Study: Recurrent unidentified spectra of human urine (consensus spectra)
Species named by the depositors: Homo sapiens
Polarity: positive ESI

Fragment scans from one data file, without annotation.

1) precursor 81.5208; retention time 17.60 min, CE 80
56.965 = 1244, 63.943 = 10000

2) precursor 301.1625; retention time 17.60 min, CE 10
260.037 = 131, 278.048 = 135, 279.091 = 77, 283.171 = 55, 284.179 = 640, 301.162 = 10000

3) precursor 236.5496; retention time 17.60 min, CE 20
98.976 = 1110, 116.986 = 1207, 134.997 = 520, 170.997 = 585, 171.081 = 10000, 172.084 = 1071, 172.976 = 1242, 189.007 = 461, 190.987 = 2568, 232.997 = 582

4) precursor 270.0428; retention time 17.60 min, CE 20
245.011 = 786, 247.027 = 10000, 265.037 = 1011, 270.043 = 1458

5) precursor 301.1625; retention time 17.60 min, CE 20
89.060 = 148, 90.063 = 70, 133.086 = 114, 134.089 = 100, 175.021 = 87, 193.031 = 215, 216.047 = 157, 255.175 = 128, 284.179 = 171, 301.162 = 10000

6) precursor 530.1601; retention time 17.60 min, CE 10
530.160 = 10000

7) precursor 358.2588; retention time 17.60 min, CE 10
183.101 = 81, 358.259 = 10000

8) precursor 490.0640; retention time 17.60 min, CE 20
247.027 = 4128, 293.033 = 2722, 333.027 = 7334, 345.027 = 2834, 361.022 = 2034, 387.038 = 1779, 402.103 = 3752, 405.048 = 3911, 449.038 = 10000, 467.049 = 3347

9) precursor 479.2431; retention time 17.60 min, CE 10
285.149 = 71, 303.086 = 72, 303.163 = 123, 479.243 = 10000

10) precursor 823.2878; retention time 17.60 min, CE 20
178.226 = 429, 253.195 = 562, 333.101 = 1165, 359.047 = 4888, 377.060 = 645, 377.091 = 10000, 419.102 = 1153, 437.112 = 4805, 535.080 = 2773

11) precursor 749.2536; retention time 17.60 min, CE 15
403.090 = 10000

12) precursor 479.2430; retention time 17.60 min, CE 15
303.086 = 127, 303.121 = 107, 303.163 = 255, 354.228 = 211, 479.243 = 10000

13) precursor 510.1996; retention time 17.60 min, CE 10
469.066 = 123, 510.199 = 10000

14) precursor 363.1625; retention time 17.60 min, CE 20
159.116 = 348, 305.157 = 122, 363.162 = 10000

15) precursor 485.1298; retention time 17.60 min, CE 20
291.159 = 429, 307.115 = 773, 308.119 = 475, 309.121 = 1151, 364.147 = 767, 382.155 = 505, 408.084 = 422, 443.142 = 1135, 444.103 = 2722, 462.112 = 10000

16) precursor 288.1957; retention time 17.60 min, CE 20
215.143 = 270, 219.898 = 198, 237.908 = 359, 246.073 = 197, 247.027 = 104, 247.893 = 109, 265.038 = 152, 265.903 = 122, 271.193 = 238, 288.196 = 10000

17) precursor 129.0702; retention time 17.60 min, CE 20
84.045 = 170, 84.081 = 181, 119.030 = 72, 127.054 = 78, 129.070 = 10000

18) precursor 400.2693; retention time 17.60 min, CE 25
60.080 = 463, 161.132 = 2328, 179.142 = 520, 197.153 = 1339, 221.153 = 693, 239.164 = 456, 243.090 = 380, 267.090 = 325, 383.164 = 610, 400.269 = 10000

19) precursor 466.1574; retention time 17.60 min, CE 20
290.139 = 450, 425.131 = 1011, 443.141 = 10000, 461.152 = 3098

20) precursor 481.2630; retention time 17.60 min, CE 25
305.101 = 192, 481.263 = 10000

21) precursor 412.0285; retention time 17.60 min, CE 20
219.101 = 424, 309.055 = 1323, 327.065 = 938, 370.999 = 927, 389.011 = 10000, 407.022 = 4187

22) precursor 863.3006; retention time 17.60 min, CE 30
227.095 = 1742, 281.106 = 1815, 297.101 = 2195, 325.096 = 1595, 341.106 = 1528, 349.096 = 1101, 359.116 = 3313, 385.117 = 3274, 403.127 = 10000, 429.122 = 1569

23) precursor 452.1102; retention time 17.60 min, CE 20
193.083 = 424, 211.094 = 1577, 265.013 = 438, 275.125 = 524, 275.161 = 515, 277.141 = 596, 282.016 = 602, 283.023 = 438, 434.100 = 2720, 452.110 = 10000

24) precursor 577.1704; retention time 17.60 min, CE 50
203.038 = 695, 210.008 = 717, 221.048 = 2095, 311.095 = 2930, 312.055 = 3452, 323.095 = 1562, 329.106 = 2537, 330.066 = 4285, 341.106 = 7080, 359.116 = 10000

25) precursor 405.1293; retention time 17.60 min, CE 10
229.083 = 78, 340.881 = 81, 363.790 = 50, 381.801 = 75, 382.988 = 55, 383.031 = 84, 405.129 = 10000

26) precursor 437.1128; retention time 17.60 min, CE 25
235.101 = 435, 274.144 = 1334, 275.148 = 3279, 279.091 = 2654, 297.101 = 1041, 303.091 = 10000, 321.101 = 2507, 333.101 = 547, 377.091 = 7393, 389.092 = 938

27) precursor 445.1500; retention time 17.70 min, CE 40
170.997 = 1276, 180.035 = 1110, 209.085 = 4927, 227.096 = 10000, 228.055 = 1149, 245.106 = 2686, 269.106 = 3240, 281.106 = 1924, 288.077 = 1117, 297.101 = 6484

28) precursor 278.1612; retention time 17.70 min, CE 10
149.023 = 125, 176.082 = 509, 214.964 = 66, 255.054 = 130, 278.161 = 10000

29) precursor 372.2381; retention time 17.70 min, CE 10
89.059 = 66, 133.085 = 88, 251.034 = 85, 269.044 = 54, 311.996 = 137, 330.007 = 122, 330.991 = 150, 372.238 = 10000

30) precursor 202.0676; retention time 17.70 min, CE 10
116.975 = 609, 132.970 = 847, 160.965 = 10000, 178.975 = 3389

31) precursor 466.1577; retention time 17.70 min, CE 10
290.139 = 541, 425.132 = 1017, 443.141 = 10000, 461.152 = 3975

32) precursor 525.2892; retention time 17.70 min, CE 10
76.068 = 92, 169.792 = 92, 178.215 = 186, 228.963 = 97, 230.011 = 104, 332.817 = 102, 355.377 = 93, 417.738 = 91, 481.843 = 94, 525.289 = 10000

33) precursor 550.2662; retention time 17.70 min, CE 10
52.069 = 140, 82.916 = 133, 258.004 = 137, 273.767 = 138, 413.104 = 141, 438.283 = 141, 459.224 = 142, 509.133 = 140, 521.833 = 139, 550.266 = 10000

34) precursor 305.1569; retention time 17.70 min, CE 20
305.157 = 10000

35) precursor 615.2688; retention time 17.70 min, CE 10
403.090 = 56, 426.151 = 99, 427.163 = 379, 439.235 = 943, 440.238 = 77, 615.268 = 10000

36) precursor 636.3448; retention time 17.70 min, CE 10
103.039 = 1024, 116.045 = 665, 178.214 = 1074, 235.118 = 759, 278.904 = 709, 323.170 = 697, 333.344 = 702, 430.353 = 696, 619.318 = 1512, 636.344 = 10000

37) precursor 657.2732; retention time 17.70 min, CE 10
657.272 = 10000, 657.361 = 507

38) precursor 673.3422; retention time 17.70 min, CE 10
77.083 = 159, 227.958 = 142, 257.192 = 146, 307.816 = 136, 333.761 = 143, 429.022 = 148, 429.055 = 133, 441.065 = 140, 575.771 = 140, 673.341 = 10000

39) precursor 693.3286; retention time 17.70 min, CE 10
83.911 = 364, 133.040 = 440, 161.917 = 363, 178.227 = 903, 327.393 = 350, 492.367 = 373, 520.369 = 365, 576.708 = 357, 650.365 = 479, 693.328 = 10000

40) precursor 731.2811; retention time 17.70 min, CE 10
160.881 = 185, 178.228 = 379, 369.152 = 196, 403.091 = 859, 403.127 = 200, 555.249 = 1605, 561.149 = 653, 573.760 = 171, 622.394 = 192, 731.281 = 10000

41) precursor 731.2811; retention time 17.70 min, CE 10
194.902 = 242, 382.882 = 211, 396.482 = 222, 403.091 = 1006, 403.127 = 264, 527.756 = 222, 541.480 = 226, 555.249 = 1442, 561.150 = 730, 731.281 = 10000

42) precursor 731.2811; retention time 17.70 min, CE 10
106.018 = 389, 203.225 = 435, 204.887 = 368, 263.020 = 391, 403.091 = 637, 505.312 = 379, 555.249 = 1129, 561.150 = 957, 647.637 = 372, 731.281 = 10000

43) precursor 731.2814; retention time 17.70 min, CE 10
85.934 = 512, 126.160 = 457, 361.809 = 458, 362.020 = 459, 403.091 = 1942, 404.087 = 645, 555.250 = 1101, 674.517 = 485, 711.093 = 512, 731.280 = 10000

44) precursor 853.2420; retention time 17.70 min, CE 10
50.934 = 729, 165.853 = 665, 173.844 = 842, 278.831 = 717, 437.075 = 1370, 455.085 = 8667, 501.179 = 10000, 598.358 = 627, 677.210 = 1844, 844.566 = 740

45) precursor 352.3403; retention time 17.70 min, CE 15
93.037 = 950, 114.066 = 479, 162.113 = 594, 311.118 = 763, 311.313 = 809, 328.998 = 612, 329.023 = 474, 329.128 = 674, 329.324 = 10000, 352.340 = 7378

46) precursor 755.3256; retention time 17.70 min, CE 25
109.939 = 413, 149.904 = 405, 341.149 = 1942, 466.196 = 462, 466.234 = 10000, 517.183 = 998, 535.876 = 434, 550.017 = 407, 606.767 = 403, 642.266 = 1080

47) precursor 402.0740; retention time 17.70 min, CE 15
143.915 = 201, 191.107 = 227, 205.122 = 783, 214.917 = 236, 225.110 = 529, 226.113 = 285, 232.929 = 228, 240.160 = 199, 268.026 = 283, 402.074 = 10000

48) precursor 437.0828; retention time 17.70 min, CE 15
221.003 = 915, 261.050 = 10000, 381.046 = 498, 437.082 = 1758

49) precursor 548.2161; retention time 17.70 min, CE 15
188.772 = 389, 233.153 = 4878, 251.164 = 1512, 332.029 = 392, 372.183 = 842, 409.185 = 2299, 427.196 = 8374, 498.559 = 397, 507.027 = 402, 548.216 = 10000

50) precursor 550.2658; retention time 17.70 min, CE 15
51.050 = 190, 62.956 = 187, 129.033 = 195, 241.071 = 188, 253.143 = 515, 306.022 = 188, 350.705 = 201, 373.290 = 191, 388.242 = 205, 550.266 = 10000

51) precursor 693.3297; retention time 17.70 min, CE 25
54.027 = 301, 82.949 = 305, 87.875 = 297, 89.060 = 365, 103.039 = 389, 267.110 = 324, 319.193 = 317, 379.876 = 319, 642.227 = 302, 693.328 = 10000

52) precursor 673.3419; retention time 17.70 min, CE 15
54.944 = 294, 200.915 = 266, 312.055 = 289, 329.306 = 280, 335.407 = 302, 441.684 = 300, 502.920 = 262, 522.855 = 243, 564.303 = 287, 673.341 = 10000

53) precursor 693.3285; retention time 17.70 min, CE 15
188.134 = 509, 261.088 = 512, 270.926 = 546, 298.169 = 559, 421.859 = 554, 438.225 = 529, 521.312 = 520, 540.620 = 561, 648.651 = 465, 693.328 = 10000

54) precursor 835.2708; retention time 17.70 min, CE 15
437.112 = 1388, 483.206 = 10000

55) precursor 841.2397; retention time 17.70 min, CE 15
267.097 = 1006, 381.082 = 3630, 425.071 = 956, 443.082 = 6206, 443.129 = 10000, 461.092 = 1909, 539.104 = 690, 601.103 = 829, 629.186 = 683, 647.197 = 831

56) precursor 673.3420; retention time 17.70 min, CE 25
71.104 = 276, 75.028 = 279, 137.003 = 276, 181.908 = 270, 222.914 = 290, 233.070 = 488, 318.997 = 321, 446.856 = 260, 458.957 = 259, 673.342 = 10000

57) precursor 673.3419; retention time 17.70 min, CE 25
107.043 = 226, 127.978 = 211, 172.158 = 195, 385.751 = 209, 426.724 = 218, 428.350 = 197, 479.876 = 191, 504.515 = 225, 538.964 = 235, 673.341 = 10000

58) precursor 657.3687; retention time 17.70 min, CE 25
114.066 = 213, 147.919 = 156, 160.970 = 157, 194.197 = 161, 232.198 = 174, 274.092 = 202, 296.706 = 150, 303.292 = 151, 594.323 = 169, 657.368 = 10000

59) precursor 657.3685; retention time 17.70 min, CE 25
72.085 = 282, 343.183 = 281, 353.966 = 264, 408.972 = 282, 493.201 = 275, 508.884 = 273, 520.322 = 264, 532.315 = 306, 562.501 = 272, 657.368 = 10000

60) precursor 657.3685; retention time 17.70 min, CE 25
57.049 = 477, 91.092 = 502, 146.131 = 468, 200.900 = 532, 203.860 = 537, 254.253 = 485, 323.268 = 477, 324.204 = 508, 521.027 = 489, 657.367 = 10000

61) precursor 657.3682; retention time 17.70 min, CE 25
87.946 = 362, 188.164 = 394, 204.087 = 397, 302.925 = 359, 346.001 = 381, 384.852 = 361, 506.652 = 368, 597.326 = 373, 623.148 = 363, 657.368 = 10000

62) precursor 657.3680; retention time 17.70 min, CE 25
138.055 = 676, 148.999 = 370, 191.895 = 372, 204.086 = 755, 255.314 = 359, 274.093 = 551, 300.186 = 379, 340.860 = 373, 547.821 = 448, 657.368 = 10000

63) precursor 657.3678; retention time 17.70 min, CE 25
111.980 = 2729, 178.229 = 10000, 260.850 = 3149, 266.144 = 2910, 284.964 = 3032, 293.877 = 2844, 324.073 = 2722, 329.326 = 2903, 562.467 = 3130, 612.566 = 3359

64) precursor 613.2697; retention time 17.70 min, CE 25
437.237 = 10000, 613.269 = 823

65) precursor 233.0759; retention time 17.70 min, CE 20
137.059 = 193, 168.946 = 167, 189.091 = 197, 209.048 = 509, 211.064 = 690, 215.066 = 267, 215.107 = 345, 227.059 = 741, 229.075 = 301, 233.076 = 10000

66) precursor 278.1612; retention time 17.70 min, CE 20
176.082 = 10000, 177.085 = 559, 278.161 = 9072

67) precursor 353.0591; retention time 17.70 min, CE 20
171.081 = 763, 227.016 = 5039, 245.026 = 10000, 258.022 = 569, 263.037 = 1030, 268.042 = 6748, 286.053 = 1053, 289.016 = 1532, 312.031 = 1726, 330.043 = 2930

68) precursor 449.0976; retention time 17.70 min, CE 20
227.058 = 1388, 245.069 = 1382, 273.077 = 1648, 287.079 = 504, 359.101 = 685, 403.090 = 10000

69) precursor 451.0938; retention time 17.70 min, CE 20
275.060 = 1946, 275.126 = 913, 293.070 = 1757, 317.070 = 10000, 335.081 = 1879, 405.088 = 1233, 451.095 = 1060

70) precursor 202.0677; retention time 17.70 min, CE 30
116.975 = 5171, 132.970 = 10000, 134.985 = 471, 150.980 = 1715, 160.965 = 1026

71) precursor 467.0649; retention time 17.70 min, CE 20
291.032 = 3169, 291.121 = 1532, 291.158 = 1204, 305.047 = 4316, 333.042 = 10000, 351.053 = 1730, 444.145 = 2124, 449.054 = 900, 450.080 = 640, 462.157 = 735

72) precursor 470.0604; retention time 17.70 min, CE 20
139.970 = 470, 293.175 = 453, 294.031 = 1733, 308.046 = 2798, 336.041 = 10000, 354.051 = 2671, 360.043 = 486, 366.052 = 521, 452.052 = 656, 457.264 = 448

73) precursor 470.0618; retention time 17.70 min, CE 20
178.214 = 648, 293.173 = 1919, 294.029 = 1562, 294.176 = 1364, 308.046 = 4429, 312.040 = 861, 326.056 = 525, 336.040 = 10000, 354.051 = 5967, 452.052 = 735

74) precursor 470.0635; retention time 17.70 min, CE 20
255.826 = 536, 293.172 = 622, 294.030 = 2102, 294.177 = 837, 308.046 = 3738, 312.042 = 666, 336.041 = 10000, 354.052 = 3086, 360.043 = 587, 366.052 = 701

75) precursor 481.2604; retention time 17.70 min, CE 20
178.227 = 246, 194.136 = 145, 211.760 = 147, 225.212 = 145, 305.100 = 184, 305.186 = 172, 323.081 = 257, 341.091 = 186, 392.766 = 156, 481.263 = 10000

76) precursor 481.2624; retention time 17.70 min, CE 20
107.027 = 146, 305.100 = 360, 305.188 = 171, 323.081 = 208, 341.091 = 248, 361.810 = 142, 397.118 = 174, 401.123 = 147, 471.326 = 145, 481.263 = 10000

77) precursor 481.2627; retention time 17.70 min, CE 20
178.226 = 450, 305.070 = 352, 305.100 = 439, 323.081 = 586, 341.091 = 485, 365.094 = 256, 380.077 = 221, 446.917 = 218, 463.122 = 260, 481.263 = 10000

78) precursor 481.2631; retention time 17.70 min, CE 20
79.882 = 256, 189.950 = 220, 281.954 = 228, 305.099 = 326, 323.081 = 512, 341.091 = 424, 365.092 = 287, 372.068 = 219, 463.123 = 328, 481.263 = 10000

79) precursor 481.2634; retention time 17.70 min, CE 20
71.928 = 166, 133.870 = 178, 178.227 = 312, 180.102 = 220, 305.100 = 384, 305.188 = 226, 323.081 = 327, 415.193 = 163, 449.017 = 165, 481.263 = 10000

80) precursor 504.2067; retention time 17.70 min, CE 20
133.086 = 622, 178.226 = 971, 293.138 = 10000, 310.003 = 673, 311.150 = 2212, 328.156 = 456

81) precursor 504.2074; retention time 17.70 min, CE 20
293.138 = 10000, 311.149 = 1658, 463.164 = 568

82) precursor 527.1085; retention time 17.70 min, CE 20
309.054 = 3054, 327.065 = 1511, 337.049 = 2201, 351.064 = 4910, 363.065 = 2078, 379.060 = 6890, 387.065 = 3889, 407.055 = 10000, 425.065 = 1561, 467.076 = 1471

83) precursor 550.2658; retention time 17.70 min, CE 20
79.965 = 139, 98.894 = 165, 218.224 = 143, 226.928 = 125, 235.133 = 156, 345.868 = 120, 374.233 = 214, 403.423 = 170, 422.676 = 120, 550.266 = 10000

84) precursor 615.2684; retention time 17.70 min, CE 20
427.163 = 10000, 428.166 = 765, 439.235 = 8027, 440.239 = 765, 445.173 = 583, 615.268 = 2783

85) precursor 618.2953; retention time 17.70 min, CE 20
177.128 = 2039, 178.131 = 646, 203.111 = 4902, 204.087 = 1134, 220.137 = 10000, 377.092 = 1335, 378.097 = 857, 381.155 = 1282, 382.160 = 576, 437.114 = 656

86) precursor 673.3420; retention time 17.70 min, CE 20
119.087 = 131, 178.229 = 328, 217.112 = 132, 403.431 = 147, 445.199 = 140, 533.070 = 151, 602.456 = 151, 617.770 = 133, 627.823 = 137, 673.342 = 10000

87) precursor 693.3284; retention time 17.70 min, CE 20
89.060 = 673, 133.086 = 590, 178.225 = 556, 302.889 = 564, 446.728 = 556, 492.549 = 560, 652.492 = 486, 666.945 = 564, 680.729 = 614, 693.328 = 10000

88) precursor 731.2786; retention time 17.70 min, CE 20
385.117 = 4460, 403.092 = 668, 403.128 = 10000, 421.137 = 469, 445.139 = 1178, 471.117 = 2764, 501.128 = 526, 543.138 = 806, 555.247 = 9766, 561.150 = 1962

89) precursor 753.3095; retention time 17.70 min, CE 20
223.858 = 418, 377.372 = 402, 544.097 = 437, 577.277 = 10000, 577.326 = 513, 671.603 = 453, 675.511 = 414, 681.168 = 487, 744.874 = 587

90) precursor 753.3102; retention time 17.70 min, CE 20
133.086 = 489, 134.072 = 403, 163.152 = 443, 198.949 = 450, 211.926 = 448, 260.252 = 448, 265.124 = 461, 463.388 = 445, 537.551 = 483, 577.277 = 10000

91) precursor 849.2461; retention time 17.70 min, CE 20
178.226 = 590, 275.059 = 781, 293.070 = 834, 317.070 = 10000, 335.081 = 1847, 377.091 = 3833, 391.070 = 9077, 433.081 = 1481, 437.111 = 2072, 451.091 = 9038

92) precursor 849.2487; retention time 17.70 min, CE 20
275.059 = 789, 293.071 = 605, 317.070 = 7124, 333.100 = 527, 335.081 = 1499, 377.091 = 3281, 391.070 = 8345, 433.079 = 1748, 437.111 = 1924, 451.092 = 10000

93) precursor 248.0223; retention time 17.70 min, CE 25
56.965 = 728, 153.993 = 2815, 168.980 = 1083, 196.975 = 5430, 214.986 = 914, 224.971 = 1038, 225.006 = 10000, 230.139 = 1788, 243.017 = 1650, 248.022 = 4021

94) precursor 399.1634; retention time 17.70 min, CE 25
129.055 = 476, 223.097 = 480, 223.131 = 10000, 267.111 = 511, 399.163 = 2620

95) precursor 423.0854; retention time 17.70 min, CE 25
247.053 = 10000, 423.085 = 1740

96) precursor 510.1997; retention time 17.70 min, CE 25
239.164 = 426, 270.100 = 443, 273.099 = 1271, 293.033 = 1218, 376.140 = 643, 389.146 = 4702, 397.186 = 467, 405.165 = 4565, 492.189 = 575, 510.199 = 10000

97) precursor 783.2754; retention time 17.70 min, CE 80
56.965 = 4998, 98.976 = 1251, 115.007 = 4797, 116.986 = 1002, 133.017 = 3984, 141.022 = 867, 215.074 = 1895, 231.069 = 3242, 233.085 = 10000, 251.096 = 2281

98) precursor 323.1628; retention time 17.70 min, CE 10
81.998 = 173, 154.035 = 188, 160.076 = 403, 165.055 = 548, 182.119 = 179, 277.053 = 293, 277.096 = 296, 305.141 = 293, 305.176 = 253, 323.164 = 10000

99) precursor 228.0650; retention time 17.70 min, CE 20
157.992 = 1095, 158.988 = 1091, 182.004 = 1616, 185.987 = 889, 186.061 = 823, 186.983 = 2722, 200.014 = 10000, 210.087 = 1498, 210.112 = 671, 228.068 = 967

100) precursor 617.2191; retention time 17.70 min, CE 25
159.117 = 1076, 205.122 = 3958, 206.125 = 779, 224.096 = 2484, 233.101 = 10000, 242.106 = 4463, 312.112 = 4995, 321.118 = 6763, 357.101 = 854, 400.129 = 2086

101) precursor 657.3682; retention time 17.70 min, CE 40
114.938 = 571, 138.055 = 1251, 154.096 = 392, 208.232 = 567, 287.017 = 548, 328.799 = 645, 330.312 = 560, 592.295 = 608, 631.714 = 577, 657.368 = 10000

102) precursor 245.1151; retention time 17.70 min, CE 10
209.118 = 52, 245.115 = 10000

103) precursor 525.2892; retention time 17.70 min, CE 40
67.946 = 115, 110.890 = 115, 114.067 = 131, 190.827 = 110, 231.790 = 115, 345.028 = 145, 421.489 = 111, 487.276 = 96, 496.737 = 102, 525.289 = 10000

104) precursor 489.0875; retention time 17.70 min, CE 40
159.117 = 10000, 176.966 = 1033, 182.977 = 1157, 192.961 = 1087, 194.977 = 4133, 210.972 = 740, 238.966 = 738, 277.052 = 1143, 309.060 = 893, 313.131 = 875

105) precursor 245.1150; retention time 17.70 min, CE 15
245.082 = 251, 245.115 = 10000, 245.153 = 218

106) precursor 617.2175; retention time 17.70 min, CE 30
159.116 = 2035, 205.122 = 3232, 210.054 = 1149, 219.059 = 2008, 224.095 = 2603, 228.064 = 789, 233.101 = 10000, 242.106 = 2722, 312.112 = 2927, 321.117 = 1359

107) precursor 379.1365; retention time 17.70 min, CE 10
169.122 = 65, 185.117 = 54, 203.070 = 211, 379.136 = 10000

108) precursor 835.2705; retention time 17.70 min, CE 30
261.080 = 1771, 270.085 = 840, 279.091 = 3022, 297.101 = 985, 347.080 = 402, 357.100 = 981, 377.091 = 505, 465.195 = 10000, 483.205 = 3120

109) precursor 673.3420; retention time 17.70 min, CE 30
75.968 = 253, 101.988 = 246, 227.194 = 264, 277.096 = 511, 293.002 = 231, 321.122 = 385, 327.797 = 239, 409.175 = 304, 467.560 = 270, 673.342 = 10000

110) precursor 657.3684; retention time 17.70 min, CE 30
138.055 = 524, 148.118 = 464, 178.228 = 616, 259.078 = 406, 303.953 = 409, 304.364 = 406, 373.264 = 418, 435.703 = 414, 511.666 = 451, 657.368 = 10000

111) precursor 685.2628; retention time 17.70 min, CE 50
195.059 = 3079, 239.086 = 4858, 275.047 = 10000, 279.081 = 3916, 283.112 = 2642, 287.146 = 2859, 319.073 = 4260, 323.107 = 4502, 367.133 = 7056, 411.159 = 4832

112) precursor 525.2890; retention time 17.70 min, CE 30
149.879 = 121, 155.142 = 108, 225.133 = 125, 273.908 = 123, 274.697 = 103, 316.355 = 132, 372.385 = 124, 390.123 = 114, 478.968 = 112, 525.289 = 10000

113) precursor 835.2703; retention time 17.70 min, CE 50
215.074 = 1737, 233.085 = 10000, 235.100 = 4268, 251.095 = 2374, 261.080 = 1597, 275.095 = 6367, 279.091 = 3745, 297.101 = 1456, 303.090 = 10000, 321.101 = 2228

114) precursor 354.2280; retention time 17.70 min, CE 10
331.916 = 179, 354.228 = 10000

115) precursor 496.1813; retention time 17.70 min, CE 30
203.070 = 10000, 204.073 = 822

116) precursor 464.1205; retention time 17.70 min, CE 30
228.055 = 2761, 246.066 = 5171, 274.061 = 1670, 288.077 = 10000, 300.077 = 3308, 316.072 = 2159, 328.072 = 2441, 358.082 = 6611, 386.078 = 2087, 404.089 = 1577

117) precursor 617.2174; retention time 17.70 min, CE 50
119.085 = 3704, 159.116 = 10000, 163.075 = 3574, 203.072 = 2338, 205.122 = 4182, 224.095 = 2246, 235.100 = 2686, 261.079 = 1957, 279.090 = 8223, 297.101 = 3125

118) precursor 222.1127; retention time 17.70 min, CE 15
149.024 = 1322, 222.113 = 10000
